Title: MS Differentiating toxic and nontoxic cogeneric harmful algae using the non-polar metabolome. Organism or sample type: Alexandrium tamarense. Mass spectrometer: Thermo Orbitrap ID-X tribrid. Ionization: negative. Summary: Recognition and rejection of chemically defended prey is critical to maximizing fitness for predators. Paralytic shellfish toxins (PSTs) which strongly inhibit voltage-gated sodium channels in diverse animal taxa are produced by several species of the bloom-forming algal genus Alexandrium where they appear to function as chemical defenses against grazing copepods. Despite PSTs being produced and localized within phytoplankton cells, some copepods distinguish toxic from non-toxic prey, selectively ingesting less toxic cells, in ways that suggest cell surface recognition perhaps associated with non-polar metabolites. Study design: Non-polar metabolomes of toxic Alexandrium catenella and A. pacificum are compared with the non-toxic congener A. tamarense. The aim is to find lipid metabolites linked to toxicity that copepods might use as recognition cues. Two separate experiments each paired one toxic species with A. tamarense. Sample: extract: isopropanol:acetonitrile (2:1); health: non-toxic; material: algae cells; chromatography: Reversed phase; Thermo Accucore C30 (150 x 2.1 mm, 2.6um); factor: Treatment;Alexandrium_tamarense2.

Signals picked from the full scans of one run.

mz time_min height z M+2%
439.307 1.73 4.4e5 - -
886.551 1.73 4.2e5 1 -
365.269 1.73 4.1e5 1 -
596.335 1.73 3.5e5 1 28
683.401 1.73 1.3e5 - -
611.379 1.73 1.2e5 - -
339.254 1.74 6.7e5 - -
433.181 1.74 4.1e5 1 -
457.318 1.74 3.1e5 1 -
625.395 1.74 1.6e5 1 -
559.312 1.75 3.8e5 - -
613.395 1.75 1.3e5 - -
357.301 1.75 1.2e5 - -
703.439 1.75 6.7e5 1 13
577.301 1.75 3.3e5 1 -
702.442 1.75 2.4e5 - -
673.414 1.75 1.9e5 - -
423.312 1.76 4.5e5 - -
381.243 1.76 3.8e5 - -
421.220 1.76 3.1e5 - -
666.386 1.76 1.9e5 1 -
385.259 1.76 1.8e5 - -
393.228 1.76 1.8e5 - -
447.148 1.76 1.8e5 - -
340.257 1.76 1.7e5 - -
447.220 1.76 1.3e5 - -
405.017 1.76 1.2e5 - -
250.145 1.77 4.9e5 - -
353.215 1.77 2.8e5 - -
504.147 1.77 2.6e5 - -
560.315 1.77 1.4e5 - -
691.349 1.78 4.7e5 - -
653.301 1.78 1.8e5 1 -
385.296 1.80 7.2e5 1 -
392.247 1.80 3.6e5 1 -
311.259 1.80 3.0e5 - -
705.454 1.80 2.5e5 - -
707.378 1.80 1.8e5 1 -
415.249 1.80 1.4e5 - -
520.350 1.81 4.5e5 1 -
170.833 1.81 2.9e5 - -
719.365 1.81 2.0e5 1 -
499.269 1.81 1.9e5 - -
443.302 1.81 1.5e5 - -
523.350 1.81 1.3e5 - -
353.215 1.82 5.5e5 1 -
506.162 1.82 4.0e5 - -
379.285 1.82 3.0e5 1 -
692.352 1.82 2.5e5 - -
313.275 1.82 1.8e5 - -
655.168 1.82 1.7e5 - -
525.344 1.82 1.7e5 - -
422.240 1.82 1.6e5 - -
555.353 1.82 1.6e5 - -
611.356 1.82 1.6e5 - -
656.171 1.82 1.2e5 - -
515.266 1.82 1.2e5 - -
423.236 1.83 5.2e5 1 -
383.259 1.83 4.3e5 1 -
449.236 1.83 2.8e5 - -
429.322 1.83 2.8e5 1 -
371.316 1.83 2.7e5 1 -
469.318 1.83 2.2e5 - -
639.411 1.83 1.9e5 - -
450.166 1.83 1.8e5 - -
156.981 1.83 1.6e5 - -
535.206 1.83 1.2e5 - -
399.312 1.84 4.7e5 1 -
341.269 1.84 4.4e5 1 -
483.333 1.84 4.2e5 1 -
313.239 1.84 3.9e5 - -
537.381 1.84 2.6e5 1 -
497.232 1.84 2.6e5 - -
608.380 1.84 2.3e5 1 -
173.435 1.84 1.7e5 - -
481.258 1.84 1.6e5 - -
551.243 1.84 1.4e5 - -
599.380 1.84 1.2e5 - -
523.180 1.84 1.2e5 - -
706.474 1.85 6.9e5 - -
497.349 1.85 5.5e5 1 -
453.323 1.85 4.1e5 1 -
395.244 1.85 3.9e5 1 39
527.360 1.85 3.3e5 1 -
507.274 1.85 3.2e5 1 -
470.357 1.85 2.6e5 - -
909.450 1.85 2.2e5 1 -
443.338 1.85 2.2e5 - -
424.315 1.85 1.6e5 - -
712.947 1.86 5.3e5 1 -
385.215 1.86 3.7e5 - -
539.360 1.86 3.1e5 1 -
764.396 1.86 2.5e5 1 -
687.185 1.86 2.4e5 - -
533.209 1.86 1.9e5 - -
457.354 1.86 1.8e5 - -
595.385 1.86 1.5e5 - -
651.411 1.86 1.3e5 - -
554.377 1.86 1.3e5 - -
451.307 1.86 1.3e5 - -
418.263 1.86 1.3e5 - -
409.238 1.86 1.3e5 - -
358.994 1.86 1.2e5 - -
733.381 1.86 1.2e5 - -
612.419 1.86 1.2e5 - -
449.164 1.86 7.8e5 1 -
861.434 1.86 2.0e5 - -
485.283 1.86 1.7e5 - -
627.411 1.86 1.7e5 1 -
458.236 1.86 1.7e5 1 -
688.180 1.86 1.6e5 - -
733.394 1.86 1.4e5 - -
581.369 1.86 1.3e5 - -
307.195 1.87 4.1e5 1 -
257.213 1.87 3.2e5 - -
585.364 1.87 1.4e5 - -
671.474 1.87 1.3e5 - -
341.206 1.87 1.2e5 - -
795.418 1.87 1.2e5 - -
432.161 1.87 1.2e5 - -
159.975 1.88 4.1e5 - -
461.268 1.88 1.9e5 - -
413.177 1.88 1.8e5 - -
395.153 1.88 1.7e5 - -
689.446 1.88 1.4e5 - -
874.605 1.89 3.2e5 1 -
1023.732 1.89 2.1e5 - -
443.244 1.89 1.3e5 - -
869.548 1.90 7.4e5 1 14
477.126 1.90 5.6e5 1 -
687.176 1.90 3.1e5 - -
537.184 1.90 1.9e5 - -
1263.360 1.90 1.3e5 1 -
303.200 1.90 1.3e5 - -
755.408 1.90 1.2e5 - -
1049.534 1.90 1.2e5 - -
823.543 1.91 6.9e5 1 15
609.328 1.91 6.5e5 1 -
717.408 1.91 3.9e5 1 -
541.376 1.91 3.0e5 - -
491.194 1.91 2.1e5 - -
919.414 1.91 1.9e5 1 -
445.273 1.91 1.6e5 - -
859.519 1.91 1.4e5 - -
629.225 1.91 1.2e5 - -
337.205 1.93 5.8e5 1 -
173.436 1.93 1.6e5 - -
299.099 1.93 1.4e5 - -
963.386 1.93 1.4e5 1 -
737.171 1.94 2.6e5 - -
172.830 1.94 2.3e5 - -
168.836 1.94 2.3e5 - -
381.247 1.94 2.0e5 - -
354.273 1.94 2.0e5 - -
1294.375 1.94 1.6e5 - -
543.334 1.94 1.5e5 - -
264.161 1.94 1.4e5 - -
897.372 1.95 6.2e5 1 -
536.345 1.95 3.8e5 - -
483.274 1.95 2.0e5 - -
417.211 1.95 1.7e5 - -
402.114 1.95 1.4e5 - -
308.998 1.95 1.3e5 - -
1299.541 1.96 2.8e5 1 -
559.327 1.96 2.0e5 1 -
851.447 1.96 1.5e5 - -
387.026 1.96 1.2e5 - -
1158.551 1.97 3.6e5 1 37
828.567 1.97 1.9e5 1 -
539.321 1.97 1.3e5 - -
229.196 1.98 1.6e5 - -
452.347 1.98 2.1e5 - -
543.391 1.98 1.4e5 - -
1265.982 1.98 1.3e5 - -
602.352 1.99 6.2e5 1 -
509.290 1.99 4.9e5 1 -
524.337 1.99 4.7e5 - -
716.393 1.99 4.0e5 2 -
588.375 1.99 2.5e5 - -
762.553 1.99 1.9e5 1 -
476.302 1.99 1.6e5 - -
648.344 1.99 1.5e5 - -
1091.720 1.99 1.4e5 1 -
1513.099 2.00 4.5e5 1 35
429.286 2.00 3.2e5 1 -
759.501 2.00 2.6e5 1 -
526.334 2.00 2.4e5 - -
699.381 2.00 1.8e5 - -
393.301 2.00 1.2e5 - -
961.579 2.00 1.2e5 - -
1654.089 2.01 2.0e5 1 76
1480.400 2.01 1.3e5 - -
475.252 2.01 1.2e5 - -
747.396 2.01 1.2e5 - -
421.260 2.02 2.4e5 1 -
1550.893 2.02 1.8e5 2 -
1305.710 2.02 1.7e5 2 -
1796.078 2.02 1.5e5 - -
1235.718 2.02 1.3e5 2 -
735.501 2.03 5.9e5 1 -
271.228 2.03 4.0e5 1 -
629.348 2.03 2.4e5 - -
990.532 2.03 1.5e5 2 -
759.396 2.03 1.4e5 - -
411.231 2.03 1.2e5 - -
333.220 2.04 2.1e5 - -
381.231 2.04 1.7e5 - -
615.332 2.04 1.5e5 1 -
624.456 2.04 1.4e5 - -
734.505 2.04 1.3e5 - -
583.327 2.04 1.3e5 - -
709.384 2.05 6.0e5 1 -
505.303 2.05 5.1e5 1 -
397.260 2.05 2.2e5 - -
293.176 2.05 1.2e5 - -
451.271 2.05 1.2e5 - -
789.331 2.06 3.0e5 1 -
285.244 2.06 2.3e5 - -
580.339 2.06 2.1e5 - -
386.197 2.06 1.9e5 - -
425.252 2.06 1.8e5 - -
678.363 2.06 1.5e5 - -
259.002 2.06 1.4e5 - -
451.251 2.06 1.4e5 - -
241.011 2.06 1.2e5 - -
339.254 2.07 2.5e5 - -
479.339 2.07 1.8e5 - -
387.231 2.07 1.5e5 - -
428.302 2.07 1.4e5 - -
438.331 2.07 1.3e5 - -
683.200 2.08 5.3e5 1 -
560.380 2.08 4.2e5 1 -
383.328 2.08 2.9e5 - -
451.180 2.08 2.7e5 - -
618.385 2.08 2.5e5 1 -
756.491 2.08 1.8e5 - -
734.185 2.08 1.6e5 - -
500.368 2.08 1.6e5 - -
409.227 2.08 1.4e5 - -
418.273 2.08 1.4e5 - -
541.249 2.08 1.3e5 - -
661.486 2.09 4.6e5 1 -
425.258 2.09 4.6e5 - -
407.317 2.09 4.6e5 1 -
395.259 2.09 4.3e5 - -
275.202 2.09 3.3e5 - -
665.325 2.09 3.3e5 1 -
1269.530 2.09 2.7e5 1 -
915.383 2.09 2.2e5 1 -
911.504 2.09 1.8e5 - -
375.236 2.09 1.5e5 - -
489.336 2.09 1.4e5 - -
475.320 2.09 1.2e5 - -
697.396 2.09 1.2e5 - -
790.511 2.10 6.3e5 1 -
469.285 2.10 4.3e5 - -
521.386 2.10 2.6e5 - -
349.236 2.10 2.5e5 - -
676.916 2.10 2.3e5 - -
699.194 2.10 2.2e5 - -
809.436 2.10 1.8e5 - -
231.932 2.10 1.7e5 - -
341.306 2.10 1.6e5 - -
562.359 2.10 1.5e5 - -
746.359 2.10 1.4e5 - -
445.261 2.10 1.2e5 - -
489.278 2.10 5.0e5 - -
668.396 2.10 2.6e5 - -
513.311 2.10 2.2e5 - -
987.515 2.11 7.3e5 1 -
159.975 2.11 5.9e5 - -
391.252 2.11 4.5e5 - -
381.247 2.11 3.4e5 - -
670.417 2.11 3.1e5 1 -
875.560 2.11 3.1e5 1 -
401.254 2.11 2.5e5 - -
156.981 2.11 2.3e5 - -
1041.451 2.11 2.2e5 1 -
571.385 2.11 1.7e5 - -
627.484 2.11 1.2e5 - -
597.437 2.12 6.8e5 1 -
541.412 2.12 6.6e5 1 -
565.410 2.12 6.5e5 - -
467.338 2.12 6.5e5 1 -
471.370 2.12 6.4e5 1 -
485.385 2.12 6.3e5 1 -
427.307 2.12 5.7e5 - -
555.390 2.12 5.7e5 1 -
455.338 2.12 5.6e5 1 -
499.365 2.12 5.6e5 - -
484.373 2.12 5.5e5 - -
387.290 2.12 5.4e5 - -
710.505 2.12 5.2e5 - -
625.432 2.12 4.7e5 1 -
513.381 2.12 4.5e5 1 -
639.447 2.12 4.5e5 1 -
368.289 2.12 3.9e5 - -
611.416 2.12 3.9e5 1 -
538.316 2.12 3.5e5 - -
597.400 2.12 3.5e5 1 -
651.448 2.12 3.5e5 1 -
493.354 2.12 3.3e5 - -
701.479 2.12 3.3e5 - -
535.402 2.12 3.1e5 - -
653.427 2.12 3.1e5 - -
761.461 2.12 3.0e5 - -
669.458 2.12 2.8e5 1 -
421.275 2.12 2.8e5 - -
498.389 2.12 2.8e5 - -
755.494 2.12 2.8e5 - -
791.426 2.12 2.7e5 - -
739.394 2.12 2.7e5 - -
399.348 2.12 2.6e5 - -
709.490 2.12 2.6e5 - -
613.432 2.12 2.5e5 - -
655.442 2.12 2.5e5 - -
703.388 2.12 2.5e5 - -
571.421 2.12 2.4e5 - -
697.453 2.12 2.4e5 - -
401.270 2.12 2.4e5 - -
635.453 2.12 2.3e5 - -
579.390 2.12 2.3e5 - -
641.427 2.12 2.2e5 - -
737.521 2.12 2.2e5 - -
707.347 2.12 2.2e5 - -
409.296 2.12 2.2e5 - -
767.495 2.12 2.2e5 - -
725.485 2.12 2.1e5 - -
570.409 2.12 2.0e5 - -
879.432 2.12 2.0e5 - -
723.469 2.12 1.9e5 - -
585.400 2.12 1.9e5 - -
624.456 2.12 1.8e5 - -
903.415 2.12 1.8e5 - -
475.267 2.12 1.7e5 - -
685.453 2.12 1.6e5 - -
471.333 2.12 1.6e5 - -
721.490 2.12 1.5e5 - -
549.381 2.12 1.5e5 - -
415.270 2.12 1.4e5 - -
543.428 2.12 1.2e5 - -
701.427 2.12 1.2e5 - -
529.412 2.12 1.2e5 - -
713.485 2.12 1.2e5 - -
854.542 2.13 6.7e5 1 27
581.405 2.13 6.5e5 1 -
812.941 2.13 6.5e5 - -
399.312 2.13 6.3e5 1 -
595.421 2.13 6.2e5 1 -
511.365 2.13 5.8e5 1 -
843.456 2.13 5.6e5 1 -
551.397 2.13 5.1e5 1 -
583.421 2.13 5.0e5 1 -
735.409 2.13 5.0e5 - -
527.397 2.13 4.6e5 1 -
567.390 2.13 4.5e5 1 -
537.381 2.13 4.4e5 1 -
569.442 2.13 4.2e5 1 -
653.463 2.13 3.9e5 1 -
553.376 2.13 3.6e5 - -
621.437 2.13 3.4e5 - -
676.415 2.13 3.0e5 - -
583.385 2.13 3.0e5 - -
641.463 2.13 2.9e5 - -
627.447 2.13 2.9e5 - -
719.140 2.13 2.8e5 - -
485.349 2.13 2.8e5 - -
768.428 2.13 2.8e5 - -
729.404 2.13 2.7e5 - -
439.286 2.13 2.6e5 - -
683.474 2.13 2.6e5 1 -
665.463 2.13 2.4e5 - -
599.416 2.13 2.3e5 - -
438.367 2.13 2.2e5 - -
593.405 2.13 2.1e5 - -
323.259 2.13 2.0e5 - -
577.410 2.13 1.9e5 - -
707.474 2.13 1.7e5 - -
609.400 2.13 1.7e5 - -
649.468 2.13 1.6e5 - -
440.383 2.13 1.6e5 - -
496.410 2.13 1.6e5 - -
657.458 2.13 1.5e5 - -
591.426 2.13 1.4e5 - -
781.511 2.13 1.3e5 - -
699.412 2.13 1.3e5 - -
679.442 2.13 1.3e5 - -
671.474 2.13 1.2e5 - -
682.498 2.13 1.2e5 - -
737.485 2.13 1.2e5 - -
684.433 2.14 7.5e5 1 -
479.375 2.14 6.2e5 1 -
868.459 2.14 5.2e5 1 -
421.332 2.14 5.2e5 - -
413.364 2.14 4.9e5 1 -
425.364 2.14 4.7e5 - -
787.477 2.14 4.2e5 - -
623.416 2.14 3.5e5 - -
523.365 2.14 3.5e5 - -
667.442 2.14 2.8e5 - -
